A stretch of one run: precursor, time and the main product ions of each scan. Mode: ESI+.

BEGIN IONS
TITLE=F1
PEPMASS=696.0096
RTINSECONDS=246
86.097 20
136.076 100
169.134 23
181.097 32
199.182 66
227.176 58
244.131 18
258.112 17
292.130 43
331.161 25
421.175 21
428.217 52
428.261 35
429.219 19
END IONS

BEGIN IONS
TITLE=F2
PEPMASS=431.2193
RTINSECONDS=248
129.102 8
146.061 11
185.109 7
188.071 10
245.128 28
257.133 6
270.138 16
271.145 7
300.150 7
325.192 6
330.158 16
371.198 10
385.216 7
431.218 100
END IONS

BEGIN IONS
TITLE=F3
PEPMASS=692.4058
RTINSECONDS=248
120.081 38
136.076 66
181.098 26
226.119 23
244.130 30
269.106 26
292.129 21
331.162 42
380.173 27
397.167 23
428.215 100
429.217 24
485.242 22
682.354 23
END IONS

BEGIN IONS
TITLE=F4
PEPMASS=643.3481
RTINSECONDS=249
127.087 8
136.076 100
137.078 9
155.082 30
181.098 36
183.150 16
211.145 9
240.171 9
268.167 18
292.129 19
339.240 9
351.203 11
521.777 14
641.364 10
END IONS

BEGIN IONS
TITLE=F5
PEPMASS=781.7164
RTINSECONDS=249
120.081 12
195.114 11
226.119 15
278.151 12
296.162 13
323.173 16
331.163 37
395.230 15
428.216 100
429.220 25
516.730 16
526.273 11
621.799 14
670.282 12
END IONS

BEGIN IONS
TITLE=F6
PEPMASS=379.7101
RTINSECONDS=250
70.066 31
72.082 17
118.087 15
120.081 34
143.118 20
169.098 14
171.113 24
183.113 17
199.108 25
217.134 100
227.103 29
229.120 16
245.129 43
268.168 22
END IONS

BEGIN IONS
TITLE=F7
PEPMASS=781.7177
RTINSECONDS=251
120.082 13
133.086 9
226.119 14
278.151 11
296.162 11
323.173 14
331.163 38
395.231 14
428.217 100
429.220 21
516.730 14
526.273 10
621.799 11
670.282 11
END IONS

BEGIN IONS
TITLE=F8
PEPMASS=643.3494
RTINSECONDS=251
70.067 14
129.103 31
136.076 100
155.082 23
169.134 69
181.098 39
183.152 15
197.129 50
198.113 15
230.116 17
263.141 25
268.166 18
292.134 15
310.215 14
END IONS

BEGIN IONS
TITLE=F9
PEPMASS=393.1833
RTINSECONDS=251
89.061 15
103.054 9
107.049 6
131.047 8
133.085 16
177.112 7
185.108 35
200.128 20
245.130 16
246.125 6
333.163 66
334.162 16
345.181 5
393.183 100
END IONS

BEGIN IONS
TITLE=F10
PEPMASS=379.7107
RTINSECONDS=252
70.067 33
110.097 48
120.082 37
143.118 43
169.099 23
171.113 38
183.114 21
199.108 45
217.135 100
227.104 31
245.131 41
256.136 25
268.166 29
296.166 22
END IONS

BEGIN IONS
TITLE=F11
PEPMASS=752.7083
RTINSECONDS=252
120.082 13
147.078 14
227.105 10
244.130 73
245.131 15
278.152 13
296.163 11
341.184 100
342.187 19
344.185 30
395.232 17
428.218 10
588.307 10
621.801 13
END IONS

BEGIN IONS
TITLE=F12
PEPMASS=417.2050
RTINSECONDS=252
120.081 49
198.115 16
255.115 10
256.121 10
284.153 17
286.109 25
312.126 10
316.143 15
344.176 20
355.203 13
357.172 11
360.147 10
415.224 27
417.204 100
END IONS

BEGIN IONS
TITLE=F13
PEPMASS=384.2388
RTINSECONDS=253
108.081 7
110.097 100
111.100 13
196.115 11
234.128 9
236.144 10
248.143 9
256.135 47
262.164 10
296.165 51
297.170 14
322.184 12
339.210 30
340.212 11
END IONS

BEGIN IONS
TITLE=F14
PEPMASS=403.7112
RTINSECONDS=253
70.067 14
120.081 100
121.084 9
141.103 13
169.098 14
217.135 26
219.150 45
220.154 7
245.116 34
246.117 5
247.146 27
300.172 7
318.184 7
359.201 5
END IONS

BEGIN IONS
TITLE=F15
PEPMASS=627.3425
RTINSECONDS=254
86.097 19
110.072 30
136.076 100
155.083 18
185.166 89
187.146 56
213.161 57
217.135 49
245.129 26
270.121 61
337.226 24
502.282 20
521.265 20
537.283 20
END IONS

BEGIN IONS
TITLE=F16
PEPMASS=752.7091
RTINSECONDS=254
120.081 19
147.077 13
244.130 68
245.132 12
278.151 16
296.162 13
331.164 13
341.184 100
342.187 18
367.235 10
395.231 16
428.218 29
526.275 11
621.802 10
END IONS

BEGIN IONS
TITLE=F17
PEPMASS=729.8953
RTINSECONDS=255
136.076 100
169.134 22
181.098 52
197.129 15
249.161 10
258.110 13
275.104 18
292.131 78
293.133 13
421.175 39
519.812 18
520.314 12
672.386 16
729.897 21
END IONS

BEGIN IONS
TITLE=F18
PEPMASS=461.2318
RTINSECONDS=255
200.094 3
286.144 3
287.142 3
300.150 15
301.154 5
329.152 3
330.159 5
355.204 3
360.170 28
361.175 8
401.210 5
415.226 11
416.228 3
461.232 100
END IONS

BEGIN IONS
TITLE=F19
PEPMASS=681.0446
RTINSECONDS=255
86.097 15
136.076 100
155.082 28
183.150 30
211.146 20
249.161 62
266.115 16
268.168 26
277.157 20
292.131 13
351.205 31
521.780 23
522.283 14
644.389 18
END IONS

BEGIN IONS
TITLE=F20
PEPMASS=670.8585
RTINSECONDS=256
136.076 19
173.129 60
201.124 100
202.128 11
217.135 20
245.130 13
270.121 34
300.194 54
337.226 14
365.221 11
502.281 14
521.265 12
634.336 73
635.338 29
END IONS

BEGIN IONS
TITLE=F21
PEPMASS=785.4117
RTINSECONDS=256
120.081 15
226.120 20
278.152 12
296.163 13
323.174 16
331.163 40
395.232 17
428.217 100
429.220 32
516.730 13
517.232 11
526.274 11
622.300 14
670.281 12
END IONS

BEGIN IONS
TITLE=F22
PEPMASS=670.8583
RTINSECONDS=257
136.076 22
173.129 67
201.124 100
217.135 22
245.130 13
270.121 39
300.193 47
337.226 18
365.221 11
480.260 11
502.282 14
537.282 12
634.336 70
635.338 26
END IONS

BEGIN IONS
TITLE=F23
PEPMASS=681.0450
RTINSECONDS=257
86.097 16
136.076 100
155.083 33
181.097 15
183.149 30
211.145 20
249.161 60
266.116 18
268.167 24
351.206 35
379.198 14
521.778 26
522.280 15
679.319 15
END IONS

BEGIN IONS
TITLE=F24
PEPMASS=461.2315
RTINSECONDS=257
136.076 6
214.145 5
300.148 17
301.157 5
316.157 5
360.171 29
361.174 8
401.209 6
415.224 11
416.227 5
417.295 7
458.268 5
459.252 25
461.231 100
END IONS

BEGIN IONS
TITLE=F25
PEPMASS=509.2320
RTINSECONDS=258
86.097 5
184.100 7
187.108 5
187.145 8
215.140 8
283.147 4
284.154 6
344.176 11
345.183 10
348.149 13
408.170 21
409.174 7
463.228 11
509.232 100
END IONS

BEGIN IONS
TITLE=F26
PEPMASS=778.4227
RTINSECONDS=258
136.076 88
169.134 29
181.098 57
197.129 20
258.110 16
275.105 21
292.131 100
293.133 15
421.175 54
428.217 24
568.338 27
568.841 18
769.441 22
778.423 41
END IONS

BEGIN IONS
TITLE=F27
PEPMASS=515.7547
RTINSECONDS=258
86.097 15
116.071 31
136.076 48
169.134 15
181.098 25
182.082 42
210.077 43
212.093 14
229.120 20
292.130 19
294.147 18
295.167 100
296.170 22
323.162 38
END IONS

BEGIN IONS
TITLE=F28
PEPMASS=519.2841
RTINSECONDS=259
116.071 53
136.076 100
155.083 18
169.135 30
181.061 19
181.098 44
292.131 43
295.166 37
345.183 22
357.205 24
359.199 26
391.189 51
405.205 54
421.175 18
END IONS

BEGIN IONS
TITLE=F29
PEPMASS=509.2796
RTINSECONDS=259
86.097 55
187.109 41
187.145 100
197.130 73
198.114 62
215.140 84
217.082 48
245.116 68
294.144 40
330.168 44
342.187 44
348.150 38
405.204 89
408.169 54
END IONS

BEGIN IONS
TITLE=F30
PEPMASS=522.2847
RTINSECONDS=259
116.071 40
136.076 100
155.083 18
169.134 37
181.099 34
197.127 16
292.131 32
345.185 19
357.204 32
391.190 45
405.204 42
421.173 15
504.273 17
522.284 28
END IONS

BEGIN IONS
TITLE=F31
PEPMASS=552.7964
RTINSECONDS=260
86.097 18
136.076 30
155.082 24
173.129 100
183.150 18
187.108 20
187.145 35
201.124 38
215.140 27
230.115 76
284.162 23
302.172 23
337.226 35
365.221 19
END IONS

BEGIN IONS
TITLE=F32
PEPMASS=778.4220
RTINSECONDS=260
136.076 95
169.134 28
181.098 58
197.130 22
258.110 16
275.104 23
292.131 100
293.134 20
421.175 52
428.217 40
568.338 28
568.840 20
769.440 22
778.422 33
END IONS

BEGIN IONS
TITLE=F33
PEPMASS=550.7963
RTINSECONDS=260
86.097 19
136.076 26
155.082 22
173.129 100
187.109 21
187.145 37
201.124 41
215.140 28
217.083 19
230.115 76
284.162 26
302.172 23
337.226 33
365.221 18
END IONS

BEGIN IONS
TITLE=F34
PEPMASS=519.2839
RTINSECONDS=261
116.071 49
136.077 97
155.083 26
169.135 23
181.099 31
272.129 24
292.133 28
345.183 36
357.204 51
391.189 77
475.299 100
476.299 34
516.275 57
517.278 31
END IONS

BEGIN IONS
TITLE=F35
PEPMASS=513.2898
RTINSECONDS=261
110.072 25
120.081 38
136.077 20
171.151 35
217.135 40
245.116 100
246.127 20
251.153 21
342.181 54
343.186 21
427.271 24
455.270 43
456.271 21
472.295 20
END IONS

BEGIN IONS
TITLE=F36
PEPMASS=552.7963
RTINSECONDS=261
136.076 38
155.082 31
173.129 52
183.150 23
187.145 21
201.125 20
213.088 19
217.134 22
230.115 100
235.145 22
245.129 17
252.135 17
337.225 43
365.220 26
END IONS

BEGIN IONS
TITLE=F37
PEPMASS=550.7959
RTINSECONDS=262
136.076 35
155.082 31
173.129 38
183.150 24
187.145 16
201.124 15
213.088 18
217.134 22
230.114 100
235.145 22
245.129 16
252.135 18
337.225 42
365.221 25
END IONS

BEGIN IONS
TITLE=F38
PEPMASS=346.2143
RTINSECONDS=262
87.046 4
110.070 3
110.098 4
139.053 3
141.069 6
181.064 4
186.089 3
209.064 3
210.091 4
217.135 80
218.138 9
262.124 100
263.127 10
270.111 5
END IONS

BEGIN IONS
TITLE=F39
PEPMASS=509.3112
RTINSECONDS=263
86.097 22
110.071 50
178.134 25
183.150 65
211.144 82
216.098 45
217.083 38
223.156 95
251.151 100
308.197 26
324.229 18
421.283 29
461.290 99
462.293 30
END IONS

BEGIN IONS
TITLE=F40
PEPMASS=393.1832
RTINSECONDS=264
183.092 6
184.100 19
185.106 8
195.091 5
213.103 5
244.122 18
255.114 6
273.139 7
287.154 12
317.167 6
319.145 8
333.161 14
347.176 17
393.183 100
END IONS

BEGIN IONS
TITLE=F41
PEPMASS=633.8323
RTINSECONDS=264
89.061 58
133.086 100
147.077 38
155.072 32
159.092 34
177.113 35
183.148 31
256.146 34
262.105 29
351.204 37
399.168 32
437.237 33
630.336 36
630.839 53
END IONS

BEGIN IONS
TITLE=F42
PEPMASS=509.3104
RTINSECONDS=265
110.071 38
183.150 43
211.145 58
216.098 28
217.082 23
223.156 66
251.151 59
284.153 69
285.158 22
344.174 100
345.181 53
408.171 28
461.290 55
463.225 32
END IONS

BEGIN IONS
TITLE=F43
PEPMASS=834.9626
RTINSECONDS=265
101.072 34
136.076 57
169.134 35
249.161 78
258.109 78
277.156 47
292.130 37
405.215 100
534.258 76
568.337 39
769.438 35
826.461 100
827.466 50
834.962 86
END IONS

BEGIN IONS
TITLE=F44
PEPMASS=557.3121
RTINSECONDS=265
70.066 27
86.097 27
116.072 54
136.076 100
155.082 32
169.133 44
197.129 28
245.114 38
249.161 41
258.110 31
292.130 26
405.218 21
410.253 20
534.261 21
END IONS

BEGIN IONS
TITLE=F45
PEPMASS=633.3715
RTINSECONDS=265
70.066 9
86.097 11
136.076 24
199.181 10
230.114 19
233.129 13
243.110 11
244.129 11
279.135 100
280.138 16
292.131 9
357.152 9
470.237 11
617.308 11
END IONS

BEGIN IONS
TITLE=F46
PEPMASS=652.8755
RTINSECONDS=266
87.044 14
89.061 61
111.043 15
133.086 100
155.071 19
177.112 45
243.120 15
244.129 14
261.131 13
287.150 15
349.185 20
393.210 18
437.238 32
481.264 29
END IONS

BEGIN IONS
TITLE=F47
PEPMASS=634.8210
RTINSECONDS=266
70.066 20
86.097 28
136.076 70
147.076 17
169.134 23
181.098 16
199.181 36
227.176 30
230.114 45
244.129 53
279.134 100
280.138 18
292.129 29
421.172 18
END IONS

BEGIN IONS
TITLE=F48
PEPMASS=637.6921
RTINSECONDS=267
70.066 17
86.097 22
136.076 64
147.076 30
169.134 20
181.097 17
199.180 31
227.176 26
244.129 83
258.109 14
279.135 100
280.137 19
292.130 26
421.173 15
END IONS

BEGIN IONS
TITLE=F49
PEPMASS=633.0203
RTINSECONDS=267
70.067 19
86.097 27
136.076 77
147.074 15
169.134 23
181.097 21
197.129 15
199.180 49
227.175 32
230.113 55
244.129 46
279.135 100
292.130 35
421.173 20
END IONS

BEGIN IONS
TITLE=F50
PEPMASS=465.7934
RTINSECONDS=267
86.096 21
110.071 81
130.049 93
147.078 93
178.134 41
183.149 73
211.144 73
223.156 100
251.151 76
260.161 16
421.281 19
461.287 62
462.292 20
463.192 20
END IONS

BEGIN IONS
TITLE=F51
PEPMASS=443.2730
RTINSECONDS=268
170.096 18
256.133 72
257.134 19
270.134 40
271.143 11
282.148 33
330.156 52
348.158 16
381.218 52
385.210 16
395.269 78
396.273 30
441.239 95
443.273 100
END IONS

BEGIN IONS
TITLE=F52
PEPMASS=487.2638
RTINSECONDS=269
136.075 14
170.096 10
196.112 7
256.133 57
257.135 11
269.141 6
282.150 17
312.197 13
330.151 9
395.271 42
396.272 11
443.274 100
444.276 33
445.275 6
END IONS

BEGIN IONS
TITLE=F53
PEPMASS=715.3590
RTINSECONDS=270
130.050 38
133.085 44
136.075 74
147.075 59
159.091 41
181.097 32
256.144 53
262.102 67
268.164 30
284.139 47
292.128 34
399.166 63
545.236 100
546.237 31
END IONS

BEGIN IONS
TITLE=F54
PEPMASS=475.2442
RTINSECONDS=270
299.140 3
300.150 7
301.155 3
314.163 8
318.120 9
330.158 4
360.170 11
361.173 4
374.184 15
375.189 4
415.223 4
429.238 10
430.240 3
475.244 100
END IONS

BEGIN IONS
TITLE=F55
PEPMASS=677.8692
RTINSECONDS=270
86.096 13
89.060 11
110.072 23
133.085 22
136.074 10
173.129 100
174.129 13
187.143 43
201.123 59
215.139 24
251.152 10
269.161 48
284.160 34
302.170 42
END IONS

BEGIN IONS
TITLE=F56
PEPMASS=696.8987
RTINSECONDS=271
87.044 10
89.060 48
111.043 11
131.070 8
133.085 100
136.075 10
137.060 9
155.070 12
177.112 36
239.148 8
375.201 9
393.212 8
437.234 10
525.290 9
END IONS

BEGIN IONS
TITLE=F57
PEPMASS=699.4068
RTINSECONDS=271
89.060 48
111.044 9
120.081 9
133.085 100
136.075 13
155.072 11
175.096 8
177.112 38
230.115 7
239.150 9
244.129 11
287.150 9
327.200 8
375.200 8
END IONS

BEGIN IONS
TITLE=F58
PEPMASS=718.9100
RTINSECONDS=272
87.044 13
89.060 48
133.085 100
136.075 15
155.070 14
177.111 42
287.148 12
305.156 11
331.174 11
349.182 12
393.204 16
437.235 23
481.260 20
525.288 18
END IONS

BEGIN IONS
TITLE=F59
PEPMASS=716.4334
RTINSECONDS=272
87.045 11
89.060 68
129.101 10
133.085 100
136.075 31
137.060 11
177.111 37
230.112 15
331.173 11
349.184 13
393.210 18
437.239 20
481.263 23
525.287 20
END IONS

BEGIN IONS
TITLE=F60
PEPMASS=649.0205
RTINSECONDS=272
70.066 25
86.096 39
116.070 36
129.102 33
136.075 100
155.080 25
169.133 40
187.107 66
199.182 27
244.127 54
277.190 38
292.128 26
307.201 35
335.196 32
END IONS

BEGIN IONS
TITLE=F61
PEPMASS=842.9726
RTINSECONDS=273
136.075 100
181.096 32
199.180 72
227.174 94
258.107 35
292.128 90
390.238 33
421.171 59
518.297 31
647.339 60
672.381 30
729.403 99
730.400 57
842.973 88
END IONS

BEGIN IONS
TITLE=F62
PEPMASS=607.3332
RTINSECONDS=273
70.065 9
136.075 24
155.080 17
183.148 13
185.164 19
213.086 16
213.158 18
217.132 14
230.112 100
231.116 12
245.127 11
252.134 12
337.223 29
365.218 18
END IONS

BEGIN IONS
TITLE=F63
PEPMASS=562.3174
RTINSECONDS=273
70.066 11
86.097 13
120.080 11
136.075 31
169.134 16
171.149 28
181.096 14
199.143 30
199.179 13
245.113 72
292.128 14
342.180 24
455.265 23
560.394 100
END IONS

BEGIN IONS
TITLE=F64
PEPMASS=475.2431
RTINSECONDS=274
270.134 7
300.147 11
301.151 4
314.163 4
318.119 10
330.156 13
360.167 17
361.171 4
374.185 10
375.185 3
415.221 4
419.197 4
429.239 9
475.243 100
END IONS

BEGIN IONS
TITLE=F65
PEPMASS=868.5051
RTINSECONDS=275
868.505 100
END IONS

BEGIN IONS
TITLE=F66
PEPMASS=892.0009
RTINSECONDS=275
136.075 48
199.180 40
227.175 58
258.108 23
292.128 59
390.238 23
421.171 47
518.296 25
647.339 57
648.342 22
769.434 24
826.455 74
827.458 33
892.000 100
END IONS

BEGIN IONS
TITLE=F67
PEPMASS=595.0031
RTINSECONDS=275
70.066 18
86.097 39
116.070 59
136.075 100
155.081 27
169.133 43
181.096 38
197.127 24
199.180 65
227.175 48
258.107 23
292.129 59
410.250 19
421.171 33
END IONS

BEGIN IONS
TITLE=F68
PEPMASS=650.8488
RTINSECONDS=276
155.081 15
173.127 26
183.148 13
201.122 43
213.086 14
217.133 10
230.113 100
231.115 12
252.134 11
300.191 27
337.222 34
365.217 23
594.324 12
609.338 10
END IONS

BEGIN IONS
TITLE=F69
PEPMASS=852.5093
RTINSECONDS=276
852.510 100
852.900 1
END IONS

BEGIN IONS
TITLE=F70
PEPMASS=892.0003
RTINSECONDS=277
136.075 68
199.180 50
227.174 81
258.107 34
292.128 82
390.238 31
421.171 58
518.296 34
534.255 28
647.339 73
769.434 30
826.456 89
827.459 39
892.000 100
END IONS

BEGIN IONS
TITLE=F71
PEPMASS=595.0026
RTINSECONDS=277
70.066 17
86.096 39
116.070 59
136.074 100
155.081 30
169.132 49
181.096 42
197.128 27
199.180 54
227.174 50
258.107 26
292.128 59
421.170 26
518.297 16
END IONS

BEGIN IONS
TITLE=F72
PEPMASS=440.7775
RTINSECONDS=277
86.097 19
183.148 79
211.143 100
212.145 14
216.096 18
284.151 44
306.217 22
308.196 19
324.227 26
344.172 82
385.211 14
399.226 34
421.279 28
438.238 31
END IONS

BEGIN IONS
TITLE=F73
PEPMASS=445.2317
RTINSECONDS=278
184.098 5
271.144 4
283.143 5
284.151 19
285.155 6
313.153 4
314.160 5
339.205 5
344.172 32
345.176 9
385.211 6
399.226 13
400.230 4
445.232 100
END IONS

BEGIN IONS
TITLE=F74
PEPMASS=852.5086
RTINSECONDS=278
133.085 1
850.473 1
852.509 100
END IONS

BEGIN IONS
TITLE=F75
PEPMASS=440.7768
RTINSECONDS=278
184.099 12
211.142 8
271.143 10
283.144 13
284.150 60
285.158 8
302.125 10
313.155 10
314.161 15
339.206 15
344.171 100
385.210 17
399.226 42
438.238 8
END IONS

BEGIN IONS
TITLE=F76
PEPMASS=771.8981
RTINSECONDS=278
130.047 29
136.075 51
147.075 42
183.148 32
215.139 32
244.128 45
245.109 30
249.158 40
256.144 48
262.103 48
284.136 42
399.165 62
545.234 100
546.239 32
END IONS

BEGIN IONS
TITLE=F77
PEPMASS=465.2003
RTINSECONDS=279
170.096 9
212.128 7
256.126 47
257.125 8
285.122 6
312.194 15
316.140 41
317.144 9
332.150 10
392.172 14
405.180 7
419.197 12
425.315 60
465.201 100
END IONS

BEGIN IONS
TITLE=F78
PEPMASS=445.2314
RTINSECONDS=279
184.098 6
271.144 4
283.143 7
284.150 25
285.156 7
302.125 5
314.161 7
339.205 5
344.171 37
345.175 11
385.210 6
399.225 16
400.228 5
445.231 100
END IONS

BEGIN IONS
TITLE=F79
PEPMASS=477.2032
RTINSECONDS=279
283.142 12
284.148 9
285.155 6
300.149 5
302.124 40
303.127 8
316.123 8
344.171 17
345.176 9
360.167 9
376.143 15
431.198 12
475.242 41
477.203 100
END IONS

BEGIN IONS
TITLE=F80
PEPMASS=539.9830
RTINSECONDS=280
87.045 17
89.059 55
111.044 17
133.084 100
136.075 25
137.058 20
173.129 18
177.110 28
187.106 17
318.119 31
348.145 66
392.138 17
408.166 100
409.171 32
END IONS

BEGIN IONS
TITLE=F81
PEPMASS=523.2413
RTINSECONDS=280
298.166 8
299.172 4
302.124 18
303.128 4
348.148 4
358.185 14
359.195 7
408.166 10
409.170 4
477.239 7
478.238 4
521.225 5
521.292 5
523.241 100
END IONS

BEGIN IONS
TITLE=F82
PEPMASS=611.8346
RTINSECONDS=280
70.066 6
120.079 6
169.132 13
197.127 25
245.112 100
246.115 15
296.195 27
342.179 16
395.263 14
427.269 7
455.263 14
492.316 8
583.322 16
584.324 6
END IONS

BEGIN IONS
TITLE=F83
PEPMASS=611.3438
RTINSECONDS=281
70.066 8
120.080 7
169.132 14
197.127 26
245.112 100
246.115 10
296.195 26
342.179 18
395.264 16
427.268 7
455.263 15
492.314 7
583.321 15
584.325 6
END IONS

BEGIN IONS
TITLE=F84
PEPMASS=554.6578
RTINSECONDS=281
87.043 24
89.059 80
111.042 16
133.085 100
134.088 12
136.073 18
137.059 12
155.073 14
173.128 14
177.110 35
201.121 16
256.132 12
511.349 58
512.352 19
END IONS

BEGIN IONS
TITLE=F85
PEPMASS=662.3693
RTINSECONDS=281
136.076 17
187.106 10
197.127 11
199.106 15
245.111 100
246.115 15
297.185 10
298.174 27
342.178 20
397.241 31
455.264 13
496.308 29
583.320 21
584.324 10
END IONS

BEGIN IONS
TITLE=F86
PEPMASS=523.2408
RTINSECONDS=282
120.079 6
129.102 5
136.075 8
298.168 13
302.125 23
348.145 8
358.183 20
359.193 8
378.155 6
408.167 16
477.236 10
477.290 6
521.290 12
523.242 100
END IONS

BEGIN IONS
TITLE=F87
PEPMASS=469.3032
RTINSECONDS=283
170.095 13
226.157 3
256.131 57
257.134 12
312.194 19
313.196 5
339.278 3
425.314 100
426.317 37
427.321 4
END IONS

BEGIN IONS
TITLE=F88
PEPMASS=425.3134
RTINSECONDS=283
144.080 6
170.097 8
170.116 9
198.111 64
199.113 8
256.131 51
257.134 13
299.099 7
312.193 19
319.141 8
327.132 10
365.219 57
366.225 17
425.313 100
END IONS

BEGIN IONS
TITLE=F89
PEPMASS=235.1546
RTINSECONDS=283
169.091 8
170.095 100
171.099 14
181.089 6
182.093 26
183.104 9
184.109 6
194.096 10
196.111 13
197.116 4
208.109 7
210.125 7
222.125 4
226.159 11
END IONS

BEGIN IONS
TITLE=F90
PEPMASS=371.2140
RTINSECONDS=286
112.038 2
144.063 3
156.063 16
170.079 7
212.126 100
213.129 11
END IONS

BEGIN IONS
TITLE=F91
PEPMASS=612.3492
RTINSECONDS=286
89.058 20
133.083 29
171.147 70
199.105 37
199.142 100
227.099 49
229.116 26
245.124 27
342.178 44
344.178 73
427.267 20
455.261 39
583.319 68
584.320 28
END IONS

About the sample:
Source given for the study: food metagenome
MS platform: maXis
Extract: ethanol
Food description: potato puree
Method: C18 RP-UHPLC, positive mode LC-MS/MS, Bruker maXis Impact
Material: White_potato_from_fresh_mashed_made_with_milk
Dataset: GFOP - Food - Plate22 grain complex
